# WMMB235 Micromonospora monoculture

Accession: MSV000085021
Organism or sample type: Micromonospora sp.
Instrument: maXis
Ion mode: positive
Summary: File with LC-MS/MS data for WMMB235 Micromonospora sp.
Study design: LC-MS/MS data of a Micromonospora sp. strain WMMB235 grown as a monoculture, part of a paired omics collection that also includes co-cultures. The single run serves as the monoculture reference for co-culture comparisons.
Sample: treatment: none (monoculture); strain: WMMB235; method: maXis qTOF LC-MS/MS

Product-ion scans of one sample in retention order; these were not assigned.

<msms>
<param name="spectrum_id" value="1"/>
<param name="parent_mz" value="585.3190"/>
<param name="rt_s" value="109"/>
<ions>
<Peak mass="585.3184" y="999"/>
<Peak mass="385.2024" y="228"/>
<Peak mass="467.2079" y="206"/>
<Peak mass="425.1965" y="119"/>
<Peak mass="368.1758" y="103"/>
<Peak mass="439.2136" y="99"/>
<Peak mass="568.2949" y="57"/>
<Peak mass="468.2122" y="45"/>
<Peak mass="567.3066" y="41"/>
<Peak mass="386.2042" y="37"/>
<Peak mass="303.1134" y="28"/>
<Peak mass="550.2834" y="27"/>
<Peak mass="508.2706" y="26"/>
<Peak mass="369.1783" y="23"/>
<Peak mass="468.2766" y="23"/>
</ions>
</msms>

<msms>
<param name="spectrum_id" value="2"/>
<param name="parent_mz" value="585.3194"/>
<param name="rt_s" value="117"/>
<ions>
<Peak mass="585.3183" y="999"/>
<Peak mass="385.2027" y="241"/>
<Peak mass="467.2077" y="225"/>
<Peak mass="439.2124" y="104"/>
<Peak mass="368.1765" y="98"/>
<Peak mass="425.1969" y="95"/>
<Peak mass="568.2930" y="64"/>
<Peak mass="567.3075" y="59"/>
<Peak mass="468.2105" y="48"/>
<Peak mass="386.2068" y="46"/>
<Peak mass="303.1121" y="43"/>
<Peak mass="440.2168" y="26"/>
<Peak mass="549.2964" y="26"/>
<Peak mass="285.1023" y="25"/>
<Peak mass="485.2168" y="22"/>
<Peak mass="569.2971" y="22"/>
<Peak mass="525.2969" y="21"/>
<Peak mass="468.2768" y="20"/>
<Peak mass="550.2820" y="20"/>
<Peak mass="426.2011" y="20"/>
<Peak mass="241.1128" y="19"/>
<Peak mass="532.2700" y="15"/>
<Peak mass="369.1790" y="14"/>
<Peak mass="367.1909" y="14"/>
</ions>
</msms>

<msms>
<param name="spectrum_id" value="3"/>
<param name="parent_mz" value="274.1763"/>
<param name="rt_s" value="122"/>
<ions>
<Peak mass="201.1234" y="999"/>
<Peak mass="184.0968" y="760"/>
<Peak mass="169.0975" y="679"/>
<Peak mass="229.1182" y="485"/>
<Peak mass="166.0867" y="456"/>
<Peak mass="165.1025" y="430"/>
<Peak mass="211.1440" y="343"/>
<Peak mass="212.0911" y="300"/>
<Peak mass="154.0862" y="298"/>
<Peak mass="212.1476" y="281"/>
<Peak mass="168.1022" y="260"/>
<Peak mass="151.0867" y="247"/>
<Peak mass="183.1489" y="224"/>
<Peak mass="183.1128" y="151"/>
<Peak mass="211.1076" y="131"/>
<Peak mass="194.0815" y="129"/>
<Peak mass="184.1519" y="117"/>
<Peak mass="202.1266" y="116"/>
<Peak mass="185.0988" y="101"/>
<Peak mass="170.0815" y="84"/>
<Peak mass="170.1003" y="77"/>
<Peak mass="167.0898" y="65"/>
<Peak mass="270.1934" y="59"/>
<Peak mass="152.0707" y="52"/>
<Peak mass="152.0895" y="47"/>
</ions>
</msms>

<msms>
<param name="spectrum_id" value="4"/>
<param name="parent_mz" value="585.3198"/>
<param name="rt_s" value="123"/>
<ions>
<Peak mass="585.3178" y="999"/>
<Peak mass="385.2023" y="237"/>
<Peak mass="467.2073" y="214"/>
<Peak mass="368.1756" y="113"/>
<Peak mass="439.2126" y="105"/>
<Peak mass="425.1972" y="100"/>
<Peak mass="568.2932" y="67"/>
<Peak mass="468.2101" y="63"/>
<Peak mass="567.3072" y="55"/>
<Peak mass="386.2043" y="53"/>
<Peak mass="303.1123" y="28"/>
<Peak mass="468.2757" y="27"/>
<Peak mass="285.1018" y="26"/>
<Peak mass="485.2184" y="24"/>
<Peak mass="426.2011" y="24"/>
<Peak mass="440.2154" y="22"/>
<Peak mass="525.2970" y="20"/>
<Peak mass="550.2821" y="19"/>
<Peak mass="549.2979" y="19"/>
<Peak mass="532.2695" y="19"/>
<Peak mass="569.2955" y="17"/>
<Peak mass="369.1792" y="16"/>
<Peak mass="469.2181" y="15"/>
<Peak mass="485.3008" y="14"/>
<Peak mass="367.1927" y="12"/>
<Peak mass="541.3270" y="12"/>
<Peak mass="241.1148" y="12"/>
<Peak mass="508.2731" y="11"/>
<Peak mass="407.1862" y="10"/>
<Peak mass="451.2449" y="9"/>
<Peak mass="539.3125" y="9"/>
<Peak mass="284.1182" y="9"/>
<Peak mass="570.2946" y="9"/>
<Peak mass="484.2365" y="8"/>
</ions>
</msms>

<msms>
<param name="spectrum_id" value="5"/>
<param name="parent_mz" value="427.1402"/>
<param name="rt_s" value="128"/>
<ions>
<Peak mass="410.2756" y="999"/>
<Peak mass="186.0580" y="690"/>
<Peak mass="148.0429" y="470"/>
<Peak mass="211.1440" y="400"/>
<Peak mass="328.1867" y="396"/>
<Peak mass="310.1766" y="378"/>
<Peak mass="145.0692" y="377"/>
<Peak mass="176.0381" y="357"/>
<Peak mass="169.0322" y="315"/>
<Peak mass="158.0813" y="314"/>
<Peak mass="154.0867" y="301"/>
<Peak mass="229.1554" y="280"/>
<Peak mass="157.0979" y="276"/>
<Peak mass="329.2547" y="249"/>
<Peak mass="411.2796" y="244"/>
<Peak mass="160.0425" y="236"/>
<Peak mass="232.0643" y="223"/>
<Peak mass="228.1710" y="214"/>
<Peak mass="250.0748" y="209"/>
<Peak mass="171.1131" y="167"/>
<Peak mass="204.0681" y="165"/>
<Peak mass="214.0538" y="163"/>
<Peak mass="210.1604" y="142"/>
<Peak mass="258.1813" y="135"/>
</ions>
</msms>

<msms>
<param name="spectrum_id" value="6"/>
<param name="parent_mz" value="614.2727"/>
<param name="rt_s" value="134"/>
<ions>
<Peak mass="614.2709" y="999"/>
<Peak mass="414.1555" y="356"/>
<Peak mass="496.1619" y="226"/>
<Peak mass="315.0633" y="130"/>
<Peak mass="415.1581" y="91"/>
<Peak mass="497.1641" y="86"/>
<Peak mass="397.1286" y="85"/>
<Peak mass="454.1512" y="79"/>
<Peak mass="468.1660" y="63"/>
<Peak mass="299.0690" y="62"/>
<Peak mass="612.2760" y="62"/>
<Peak mass="332.0663" y="61"/>
<Peak mass="596.2613" y="58"/>
<Peak mass="514.1727" y="50"/>
<Peak mass="253.0622" y="49"/>
<Peak mass="597.2485" y="46"/>
<Peak mass="255.0792" y="42"/>
<Peak mass="554.2503" y="42"/>
<Peak mass="355.1429" y="40"/>
<Peak mass="297.0552" y="37"/>
<Peak mass="314.0565" y="32"/>
<Peak mass="337.1318" y="32"/>
<Peak mass="255.0433" y="31"/>
<Peak mass="257.0598" y="31"/>
<Peak mass="239.0476" y="31"/>
<Peak mass="513.1857" y="30"/>
<Peak mass="270.0643" y="30"/>
<Peak mass="455.1553" y="30"/>
<Peak mass="316.0673" y="29"/>
<Peak mass="412.1593" y="28"/>
<Peak mass="241.0630" y="27"/>
<Peak mass="497.2259" y="27"/>
<Peak mass="237.0312" y="27"/>
<Peak mass="254.0685" y="27"/>
<Peak mass="271.0720" y="26"/>
<Peak mass="295.0737" y="26"/>
</ions>
</msms>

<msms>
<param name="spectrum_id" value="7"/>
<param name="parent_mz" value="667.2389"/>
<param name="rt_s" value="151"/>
<ions>
<Peak mass="667.2377" y="999"/>
<Peak mass="549.1276" y="263"/>
<Peak mass="551.1422" y="227"/>
<Peak mass="425.1108" y="180"/>
<Peak mass="467.1227" y="176"/>
<Peak mass="521.1322" y="155"/>
<Peak mass="533.1319" y="143"/>
<Peak mass="434.0999" y="110"/>
<Peak mass="369.0381" y="108"/>
<Peak mass="367.0220" y="97"/>
<Peak mass="505.1384" y="87"/>
<Peak mass="450.0974" y="86"/>
<Peak mass="631.2179" y="82"/>
<Peak mass="649.2280" y="75"/>
<Peak mass="550.1322" y="68"/>
<Peak mass="423.0948" y="56"/>
<Peak mass="385.0342" y="55"/>
<Peak mass="552.1463" y="54"/>
</ions>
</msms>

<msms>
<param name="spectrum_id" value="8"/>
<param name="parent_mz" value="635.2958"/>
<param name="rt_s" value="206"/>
<ions>
<Peak mass="635.2949" y="999"/>
<Peak mass="606.2682" y="143"/>
<Peak mass="607.2721" y="31"/>
<Peak mass="507.2006" y="14"/>
<Peak mass="633.2218" y="10"/>
</ions>
</msms>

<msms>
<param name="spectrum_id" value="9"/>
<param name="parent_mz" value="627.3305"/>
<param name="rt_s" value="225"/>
<ions>
<Peak mass="627.3289" y="999"/>
<Peak mass="385.2026" y="235"/>
<Peak mass="467.2078" y="215"/>
<Peak mass="368.1757" y="103"/>
<Peak mass="439.2128" y="101"/>
<Peak mass="609.3176" y="72"/>
<Peak mass="468.2110" y="50"/>
<Peak mass="386.2050" y="36"/>
<Peak mass="568.2924" y="30"/>
<Peak mass="610.3182" y="27"/>
<Peak mass="303.1132" y="23"/>
<Peak mass="440.2158" y="22"/>
<Peak mass="469.2204" y="22"/>
<Peak mass="285.1030" y="20"/>
<Peak mass="567.3075" y="20"/>
<Peak mass="510.2859" y="19"/>
<Peak mass="592.2930" y="16"/>
<Peak mass="591.3078" y="16"/>
<Peak mass="369.1786" y="15"/>
<Peak mass="367.1917" y="14"/>
<Peak mass="241.1123" y="12"/>
<Peak mass="569.2951" y="12"/>
<Peak mass="550.2818" y="12"/>
<Peak mass="527.3122" y="12"/>
<Peak mass="403.2126" y="11"/>
<Peak mass="485.2178" y="9"/>
<Peak mass="466.2253" y="8"/>
<Peak mass="423.2188" y="7"/>
<Peak mass="449.1985" y="7"/>
<Peak mass="511.2889" y="7"/>
<Peak mass="549.2960" y="7"/>
<Peak mass="470.2235" y="6"/>
<Peak mass="387.2074" y="6"/>
<Peak mass="611.3173" y="6"/>
<Peak mass="593.2949" y="6"/>
<Peak mass="581.3237" y="6"/>
</ions>
</msms>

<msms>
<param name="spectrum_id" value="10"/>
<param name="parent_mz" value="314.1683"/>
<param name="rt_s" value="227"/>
<ions>
<Peak mass="241.1127" y="999"/>
<Peak mass="285.1027" y="712"/>
<Peak mass="161.1287" y="678"/>
<Peak mass="303.1129" y="494"/>
<Peak mass="201.1237" y="458"/>
<Peak mass="300.1133" y="427"/>
<Peak mass="215.1025" y="242"/>
<Peak mass="166.0864" y="228"/>
<Peak mass="234.1073" y="226"/>
<Peak mass="243.1342" y="175"/>
<Peak mass="257.1074" y="170"/>
<Peak mass="242.1152" y="159"/>
<Peak mass="286.1054" y="115"/>
<Peak mass="165.1024" y="107"/>
<Peak mass="203.0973" y="107"/>
<Peak mass="201.1023" y="100"/>
<Peak mass="282.1024" y="91"/>
<Peak mass="270.1816" y="89"/>
<Peak mass="183.1127" y="86"/>
<Peak mass="204.0817" y="77"/>
<Peak mass="267.0922" y="71"/>
<Peak mass="239.0968" y="68"/>
<Peak mass="304.1160" y="65"/>
<Peak mass="301.1165" y="62"/>
<Peak mass="184.0965" y="61"/>
<Peak mass="185.0872" y="61"/>
<Peak mass="162.1319" y="60"/>
<Peak mass="154.0867" y="53"/>
<Peak mass="284.1177" y="53"/>
<Peak mass="229.0781" y="50"/>
<Peak mass="187.1082" y="46"/>
</ions>
</msms>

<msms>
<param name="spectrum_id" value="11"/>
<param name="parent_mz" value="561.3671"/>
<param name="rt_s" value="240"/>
<ions>
<Peak mass="201.1248" y="999"/>
<Peak mass="243.1354" y="998"/>
<Peak mass="319.2343" y="764"/>
<Peak mass="561.3609" y="228"/>
<Peak mass="244.1374" y="209"/>
<Peak mass="202.1268" y="192"/>
<Peak mass="401.2397" y="152"/>
<Peak mass="165.1026" y="100"/>
<Peak mass="183.1131" y="100"/>
<Peak mass="320.2374" y="97"/>
<Peak mass="443.2501" y="73"/>
<Peak mass="361.2448" y="73"/>
<Peak mass="154.0864" y="58"/>
<Peak mass="283.1290" y="52"/>
<Peak mass="402.2426" y="29"/>
<Peak mass="166.0865" y="22"/>
</ions>
</msms>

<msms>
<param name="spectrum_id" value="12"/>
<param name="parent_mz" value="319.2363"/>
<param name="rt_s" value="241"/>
<ions>
<Peak mass="170.1177" y="999"/>
<Peak mass="201.1233" y="845"/>
<Peak mass="165.1021" y="750"/>
<Peak mass="168.1018" y="370"/>
<Peak mass="154.0863" y="353"/>
<Peak mass="171.1214" y="126"/>
<Peak mass="148.0762" y="93"/>
<Peak mass="185.1070" y="79"/>
<Peak mass="166.1059" y="78"/>
<Peak mass="183.1134" y="69"/>
<Peak mass="202.1264" y="69"/>
<Peak mass="166.0870" y="67"/>
<Peak mass="184.0978" y="56"/>
<Peak mass="169.1076" y="39"/>
<Peak mass="153.1022" y="35"/>
<Peak mass="275.1064" y="30"/>
<Peak mass="155.0899" y="29"/>
</ions>
</msms>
